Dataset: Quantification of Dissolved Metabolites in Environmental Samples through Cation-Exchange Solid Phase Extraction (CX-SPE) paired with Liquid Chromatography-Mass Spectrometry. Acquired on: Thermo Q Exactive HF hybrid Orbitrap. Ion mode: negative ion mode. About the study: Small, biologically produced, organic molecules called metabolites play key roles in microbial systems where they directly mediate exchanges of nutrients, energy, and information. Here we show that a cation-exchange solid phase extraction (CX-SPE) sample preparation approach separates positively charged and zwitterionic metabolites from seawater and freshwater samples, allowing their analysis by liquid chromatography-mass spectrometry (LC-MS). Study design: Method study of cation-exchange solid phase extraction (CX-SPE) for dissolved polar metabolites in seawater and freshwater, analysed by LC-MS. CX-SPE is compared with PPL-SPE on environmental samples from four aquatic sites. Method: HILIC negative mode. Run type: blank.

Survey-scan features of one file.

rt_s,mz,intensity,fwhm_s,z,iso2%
378,65.997,2.2e5,9,-,-
378,93.008,2.2e5,5,-,-
378,144.056,2.2e5,5,-,-
378,162.067,2.2e5,4,-,-
378,90.009,2.1e5,5,-,-
378,189.078,2.0e5,6,-,-
378,116.024,1.9e5,6,-,-
378,97.040,1.8e5,18,-,-
378,162.078,1.7e5,8,-,-
378,173.083,1.6e5,16,-,-
378,198.078,1.6e5,10,-,-
378,108.019,1.6e5,11,-,-
378,133.040,1.4e5,6,-,-
378,134.072,1.4e5,9,-,-
378,111.019,1.4e5,11,-,-
378,104.024,1.2e5,4,-,-
378,125.035,1.1e5,17,-,-
378,146.035,9.3e4,4,-,-
378,191.094,9.2e4,5,-,-
378,79.029,9.2e4,6,-,-
378,210.078,9.1e4,13,-,-
378,164.046,8.7e4,11,-,-
378,107.037,8.7e4,13,-,-
378,174.067,8.2e4,6,-,-
378,115.029,8.0e4,4,-,-
378,158.072,7.6e4,10,-,-
378,156.066,7.4e4,112,-,-
378,135.030,7.3e4,5,-,-
378,133.059,7.1e4,6,-,-
378,138.030,7.1e4,23,-,-
378,76.003,7.0e4,12,-,-
378,84.044,6.6e4,28,-,-
378,134.059,6.3e4,17,-,-
378,242.105,5.8e4,5,-,-
378,136.862,5.8e4,85,-,-
378,95.060,5.6e4,21,-,-
378,93.045,5.6e4,15,-,-
378,172.070,4.8e4,8,-,-
378,94.996,4.5e4,116,-,-
378,150.030,4.4e4,9,-,-
378,178.062,4.2e4,8,-,-
379,223.019,1.7e5,15,-,-
379,167.053,1.4e5,78,-,-
379,194.940,5.4e4,23,-,-
379,109.941,4.2e4,56,-,-
380,172.991,1.8e5,13,-,-
380,281.249,7.2e4,51,-,-
380,212.133,6.7e4,44,-,-
380,134.972,4.9e4,19,-,-
380,205.050,4.7e4,49,-,-
380,185.154,4.4e4,27,-,-
381,254.013,1.2e5,22,-,-
381,170.082,5.6e4,99,-,-
382,355.099,1.4e5,92,-,-
382,108.039,5.9e4,16,-,-
382,227.154,4.8e4,7,-,-
383,61.002,1.2e5,6,-,-
383,112.039,5.1e4,30,-,-
383,288.910,4.7e4,38,-,-
384,76.987,1.2e5,13,-,-
384,225.077,4.5e4,17,-,-
386,193.050,3.6e5,20,1,-
386,61.996,3.0e5,21,-,-
386,167.053,1.6e5,38,-,-
386,312.012,7.4e4,27,-,-
386,129.030,4.3e4,24,-,-
387,125.899,6.1e4,46,-,-
387,379.138,4.7e4,28,-,-
388,69.008,1.4e5,10,-,-
388,84.027,6.6e4,27,-,-
389,149.060,1.1e5,18,-,-
389,183.983,6.0e4,23,-,-
390,215.010,4.1e4,20,-,-
391,153.981,6.9e4,17,-,-
391,94.962,4.5e4,79,-,-
392,157.025,3.4e5,14,-,-
394,184.001,4.9e4,28,-,-
395,90.009,2.7e5,4,-,-
395,144.056,1.6e5,22,-,-
395,89.013,1.4e5,4,-,-
395,216.089,9.7e4,5,-,-
395,243.100,7.4e4,26,-,-
395,201.089,6.2e4,8,-,-
395,172.070,4.3e4,7,-,-
395,117.019,4.1e4,32,-,-
397,98.035,6.7e4,26,-,-
397,61.005,4.5e4,8,-,-
398,116.928,1.5e5,160,-,-
400,61.002,2.2e5,7,-,-
400,117.055,7.9e4,32,-,-
400,149.986,7.4e4,40,-,-
401,139.998,1.7e5,12,-,-
402,189.491,2.5e5,20,-,-
402,122.035,2.1e5,8,-,-
402,61.116,1.6e5,26,-,-
402,164.046,6.3e4,10,-,-
402,188.057,5.4e4,16,-,-
402,200.057,4.9e4,28,-,-
403,227.148,5.2e4,11,-,-
404,188.994,2.5e5,20,2,-
404,420.171,8.1e4,38,-,-
404,455.056,4.3e4,5,-,-
405,389.047,1.2e5,17,-,-
406,143.107,1.6e5,119,-,-
406,199.949,4.8e4,14,-,-
406,170.101,4.2e4,8,-,-
406,203.009,4.2e4,11,-,-
407,79.956,2.9e5,147,-,-
407,373.968,2.0e5,13,-,-
407,169.834,1.0e5,17,-,-
407,200.053,5.5e4,6,-,-
407,157.012,4.4e4,66,-,-
408,261.977,9.7e4,18,-,-
408,69.008,6.9e4,7,-,-
408,76.987,6.0e4,7,-,-
409,61.996,3.6e5,20,-,-
409,141.001,1.2e5,62,-,-
409,167.836,9.8e4,19,-,-
409,422.995,8.7e4,12,-,-
409,123.067,8.5e4,5,-,-
409,421.170,5.8e4,37,-,-
409,283.985,5.5e4,13,-,-
409,155.988,5.2e4,13,-,-
409,181.991,4.9e4,15,-,-
410,201.001,2.1e5,16,-,-
410,61.017,1.5e5,6,-,-
410,136.040,1.0e5,12,-,-
410,451.946,9.1e4,12,-,-
410,156.996,7.7e4,21,-,-
410,304.203,6.8e4,15,-,-
410,61.036,6.8e4,56,-,-
410,304.193,4.4e4,15,-,-
411,118.029,7.2e4,17,-,-
411,227.145,5.1e4,16,-,-
411,401.012,4.5e4,8,-,-
411,634.082,4.3e4,8,-,-
412,108.019,1.0e5,8,-,-
412,98.035,5.6e4,7,-,-
412,200.057,4.3e4,21,-,-
413,284.981,6.6e4,21,-,-
413,393.010,4.3e4,297,-,-
414,189.002,7.1e4,31,-,-
414,171.831,4.9e4,24,-,-
415,119.034,1.1e5,51,-,-
415,61.027,7.3e4,43,-,-
417,130.040,3.7e5,9,-,-
417,131.035,3.6e5,9,-,-
417,118.040,3.3e5,8,-,-
417,148.051,2.5e5,6,-,-
417,122.035,2.5e5,4,-,-
417,147.067,2.4e5,9,-,-
417,186.078,2.4e5,5,-,-
417,175.062,2.0e5,9,-,-
417,90.009,1.8e5,9,-,-
417,162.067,1.7e5,11,-,-
417,173.083,1.4e5,8,-,-
417,202.073,1.2e5,6,-,-
417,135.056,1.1e5,6,-,-
417,161.083,1.1e5,6,-,-
417,210.079,1.1e5,7,-,-
417,89.013,8.0e4,9,-,-
417,258.045,6.8e4,10,-,-
417,191.057,5.5e4,45,-,-
417,122.024,4.3e4,28,-,-
417,136.862,4.2e4,41,-,-
417,243.088,4.1e4,88,-,-
417,237.090,4.1e4,7,-,-
418,163.062,3.1e5,15,-,-
418,135.067,2.1e5,4,-,-
418,200.094,1.1e5,7,-,-
418,199.007,1.1e5,6,-,-
418,119.024,8.8e4,7,-,-
418,88.987,6.7e4,57,-,-
418,178.062,6.6e4,4,-,-
418,164.082,5.4e4,14,-,-
418,168.030,4.6e4,21,-,-
418,189.981,6.8e4,13,-,-
420,122.035,1.8e5,4,-,-
420,139.014,5.8e4,19,-,-
420,131.009,4.2e4,14,-,-
421,148.051,2.3e5,10,-,-
421,66.009,2.1e5,7,-,-
421,108.019,1.4e5,3,-,-
421,123.067,9.1e4,5,-,-
421,84.019,7.0e4,10,-,-
421,104.024,6.9e4,11,-,-
421,109.051,6.6e4,7,-,-
421,98.035,5.8e4,13,-,-
421,78.973,4.3e4,27,-,-
422,107.043,3.1e5,6,-,-
422,65.997,2.1e5,6,-,-
422,108.056,1.4e5,6,-,-
422,134.072,1.3e5,5,-,-
422,116.024,9.8e4,8,-,-
422,164.046,5.7e4,11,-,-
422,84.027,5.2e4,13,-,-
422,176.082,4.4e4,7,-,-
423,61.996,3.1e5,17,-,-
423,212.018,6.6e4,44,-,-
423,127.076,4.2e4,42,-,-
